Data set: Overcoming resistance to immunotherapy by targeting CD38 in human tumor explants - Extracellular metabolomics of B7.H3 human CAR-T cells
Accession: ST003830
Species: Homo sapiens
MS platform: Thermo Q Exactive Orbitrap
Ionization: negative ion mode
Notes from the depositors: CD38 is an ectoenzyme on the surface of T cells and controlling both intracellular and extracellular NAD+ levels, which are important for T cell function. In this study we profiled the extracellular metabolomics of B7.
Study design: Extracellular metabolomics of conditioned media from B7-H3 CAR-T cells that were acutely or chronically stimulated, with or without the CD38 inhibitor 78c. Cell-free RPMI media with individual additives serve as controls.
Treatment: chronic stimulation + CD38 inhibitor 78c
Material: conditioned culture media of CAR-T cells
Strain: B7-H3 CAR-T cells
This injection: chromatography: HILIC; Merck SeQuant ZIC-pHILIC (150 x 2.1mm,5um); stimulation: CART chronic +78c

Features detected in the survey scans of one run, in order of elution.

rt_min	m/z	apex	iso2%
11.58	455.084	4.6e5	-
11.58	257.030	3.9e5	-
11.58	289.067	2.2e5	-
11.58	246.991	1.7e5	-
11.60	365.081	3.2e5	-
11.60	299.953	2.4e5	-
11.62	300.949	8.1e5	-
11.62	222.972	4.5e5	-
11.62	378.927	1.9e5	-
11.64	201.004	9.7e5	-
11.64	231.941	8.4e5	-
11.64	178.982	7.7e5	-
11.64	177.986	2.2e5	-
11.66	149.009	1.0e6	-
11.66	302.147	5.5e5	-
11.66	139.040	4.3e5	-
11.66	235.045	3.3e5	-
11.66	174.954	2.2e5	-
11.66	201.040	2.0e5	-
11.66	230.996	1.6e5	-
11.66	252.982	1.6e5	-
11.68	263.051	3.5e5	-
11.68	117.036	2.0e5	-
11.70	258.920	5.2e5	-
11.70	276.931	2.8e5	-
11.70	219.062	2.8e5	-
11.72	146.046	7.7e5	-
11.72	232.924	7.4e5	-
11.72	265.056	2.5e5	-
11.72	235.953	1.7e5	-
11.74	154.947	1.0e6	-
11.74	208.934	1.0e6	-
11.74	210.931	4.5e5	-
11.74	336.898	3.9e5	-
11.74	286.911	3.4e5	-
11.74	173.957	3.4e5	-
11.74	233.030	2.1e5	-
11.74	190.035	2.1e5	-
11.74	288.908	1.5e5	-
11.80	362.084	7.4e5	-
